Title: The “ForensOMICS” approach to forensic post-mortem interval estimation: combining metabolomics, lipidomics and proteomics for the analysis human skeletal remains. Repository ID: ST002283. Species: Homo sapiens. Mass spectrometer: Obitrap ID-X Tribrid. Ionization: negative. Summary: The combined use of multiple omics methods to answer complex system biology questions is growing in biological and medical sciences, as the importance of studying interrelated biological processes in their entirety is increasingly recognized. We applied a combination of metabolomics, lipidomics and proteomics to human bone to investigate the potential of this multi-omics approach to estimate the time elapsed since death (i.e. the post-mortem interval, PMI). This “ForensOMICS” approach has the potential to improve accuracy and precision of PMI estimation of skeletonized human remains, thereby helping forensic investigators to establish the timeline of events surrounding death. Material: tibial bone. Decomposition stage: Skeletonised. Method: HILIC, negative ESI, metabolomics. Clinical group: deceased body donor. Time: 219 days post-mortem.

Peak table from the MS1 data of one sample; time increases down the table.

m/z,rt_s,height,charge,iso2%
425.254,124,4.6e4,-,-
629.516,124,4.2e4,-,-
465.321,124,4.1e4,-,-
431.031,124,4.0e4,-,-
1080.766,124,3.9e4,-,-
620.341,124,3.3e4,-,-
732.432,124,3.2e4,-,-
805.553,124,3.1e4,-,-
457.294,124,2.9e4,-,-
880.444,124,2.8e4,-,-
715.437,124,1.1e5,1,-
1054.751,124,8.3e4,1,-
867.532,124,7.8e4,1,-
1088.737,124,7.1e4,1,-
862.441,124,5.0e4,-,-
1082.778,124,4.9e4,-,-
515.198,124,4.9e4,-,-
1103.755,124,4.4e4,-,-
447.311,124,3.9e4,-,-
369.299,124,3.8e4,-,-
435.232,125,9.4e4,-,-
596.999,125,5.1e4,-,-
864.440,125,4.7e4,-,-
792.520,125,4.2e4,-,-
598.393,125,3.7e4,-,-
631.531,125,6.7e4,1,-
461.325,125,5.6e4,-,-
690.427,125,5.1e4,-,-
581.047,125,4.1e4,-,-
499.435,125,4.0e4,-,-
511.245,125,3.4e4,-,-
745.617,125,3.2e4,-,-
945.503,126,6.2e4,1,-
477.320,126,3.4e4,-,-
613.110,126,3.3e4,-,-
1048.794,126,3.3e4,-,-
609.472,126,2.7e4,-,-
830.456,126,5.3e4,-,-
641.089,126,3.6e4,-,-
499.204,127,8.5e4,1,93
1066.993,127,6.9e4,-,-
1046.781,127,3.9e4,-,-
833.547,128,1.1e5,1,-
1068.768,128,7.5e4,1,-
906.518,128,7.4e4,1,-
449.327,128,5.2e4,-,-
557.263,128,4.5e4,-,-
642.005,128,3.7e4,-,-
879.518,128,3.2e4,-,-
495.366,128,2.9e4,-,-
659.434,128,2.8e4,-,-
894.460,128,7.5e4,1,-
828.451,128,6.7e4,-,-
1034.780,128,5.9e4,1,-
713.466,128,5.2e4,-,-
888.545,128,4.9e4,-,-
353.229,128,4.6e4,-,-
618.386,128,3.6e4,-,-
827.448,128,3.5e4,-,-
471.346,128,3.0e4,-,-
725.504,129,1.6e5,1,15
880.502,129,4.8e4,-,-
492.285,129,2.9e4,-,-
715.475,129,6.1e4,-,-
723.489,129,5.7e4,-,-
415.316,129,5.1e4,-,-
646.399,129,4.0e4,-,-
681.001,130,1.1e5,-,-
617.382,130,8.5e4,-,-
851.481,130,7.2e4,-,-
616.985,130,4.6e4,-,-
375.041,130,4.0e4,-,-
676.105,130,3.8e4,1,-
665.006,130,3.7e4,-,-
1183.795,130,3.5e4,-,-
697.991,130,3.5e4,-,-
662.991,130,3.0e4,-,-
387.095,130,2.8e4,-,-
659.115,130,7.4e4,-,-
667.404,130,4.1e4,1,-
600.108,130,3.6e4,-,-
433.101,130,3.4e4,-,-
385.305,130,2.9e4,-,-
756.510,131,1.2e5,1,-
727.476,131,1.1e5,1,-
583.117,131,6.2e4,1,-
661.114,131,4.4e4,-,-
773.092,131,4.3e4,1,41
805.491,131,3.2e4,-,-
525.219,131,3.0e4,-,-
527.216,131,2.8e4,-,-
499.306,131,2.7e4,-,-
807.510,131,8.7e4,-,-
481.351,131,5.6e4,-,-
660.116,131,5.4e4,-,-
450.261,131,4.9e4,-,-
754.495,131,4.1e4,-,-
573.088,131,3.7e4,-,-
811.455,131,3.2e4,-,-
383.315,131,2.8e4,-,-
778.530,132,4.2e4,-,-
645.387,132,3.7e4,-,-
683.311,132,3.4e4,-,-
375.165,132,3.3e4,-,-
505.315,132,3.2e4,-,-
660.417,132,2.8e4,1,-
644.384,133,5.4e4,-,-
685.362,133,4.7e4,-,-
617.516,133,3.8e4,-,-
704.444,133,3.4e4,-,-
768.510,133,2.9e4,-,-
866.498,133,2.8e4,-,-
469.911,133,2.7e4,-,-
596.401,133,2.7e4,-,-
751.520,133,1.4e5,1,-
511.083,133,8.7e4,1,82
741.491,133,5.6e4,1,-
730.998,133,5.0e4,-,-
394.294,133,4.7e4,-,-
650.865,133,3.7e4,-,-
715.002,133,3.7e4,-,-
447.310,133,3.2e4,-,-
549.176,133,3.2e4,-,-
487.305,133,3.1e4,-,-
446.261,133,2.9e4,-,-
547.180,133,2.7e4,-,-
564.328,133,2.7e4,-,-
867.511,134,1.5e5,1,19
743.506,134,1.5e5,1,45
465.320,134,9.8e4,1,-
521.419,134,9.0e4,1,-
473.328,134,7.7e4,-,-
770.525,134,7.2e4,1,-
459.310,134,4.7e4,-,-
438.261,134,4.0e4,-,-
821.522,134,3.7e4,1,-
395.242,134,3.5e4,-,-
655.066,134,3.0e4,-,-
376.251,134,2.9e4,-,-
545.282,134,2.8e4,-,-
517.214,134,2.8e4,-,-
962.502,135,8.7e4,-,-
930.493,135,5.7e4,1,-
519.403,135,5.4e4,-,-
367.082,135,4.3e4,-,-
361.825,135,3.6e4,-,-
521.080,135,3.0e4,-,-
404.289,135,2.7e4,-,-
530.253,135,4.8e4,1,-
365.820,135,4.7e4,-,-
479.336,135,4.0e4,-,-
363.823,136,5.8e4,-,-
957.510,136,3.9e4,-,-
477.392,136,3.6e4,-,-
1030.489,136,3.5e4,-,-
399.321,136,3.4e4,-,-
627.144,136,3.3e4,1,-
472.305,136,3.1e4,-,-
700.411,136,2.8e4,-,-
475.341,137,1.4e5,1,-
610.416,137,8.3e4,1,-
963.506,137,5.1e4,1,-
513.099,137,4.3e4,1,-
797.398,137,3.7e4,-,-
456.342,137,3.1e4,-,-
663.388,137,2.8e4,-,-
406.305,137,2.8e4,-,-
1054.498,137,2.7e4,-,-
623.432,137,1.4e5,1,-
445.258,137,1.0e5,-,-
428.315,137,6.8e4,1,-
515.096,137,5.2e4,-,-
510.342,137,3.9e4,-,-
673.392,137,3.8e4,-,-
662.839,137,3.0e4,-,-
574.363,137,3.0e4,-,-
460.305,138,1.6e5,1,-
516.281,138,3.8e4,-,-
651.372,138,3.2e4,-,-
706.454,139,4.2e4,-,-
464.276,139,3.2e4,-,-
571.434,139,3.1e4,-,-
687.129,139,3.1e4,-,-
509.118,140,4.3e4,-,-
509.289,140,3.3e4,-,-
1032.560,140,4.8e4,1,-
516.352,140,3.7e4,-,-
607.322,140,3.2e4,-,-
397.330,141,1.1e5,1,-
497.091,141,5.9e4,1,56
655.441,141,5.8e4,1,-
380.315,141,3.4e4,-,-
557.048,141,3.1e4,-,-
539.333,141,3.1e4,-,-
495.403,141,2.9e4,-,-
1033.057,141,2.9e4,2,-
383.144,141,2.7e4,-,-
724.464,141,1.4e5,1,-
507.119,141,1.3e5,1,-
479.138,141,7.2e4,1,65
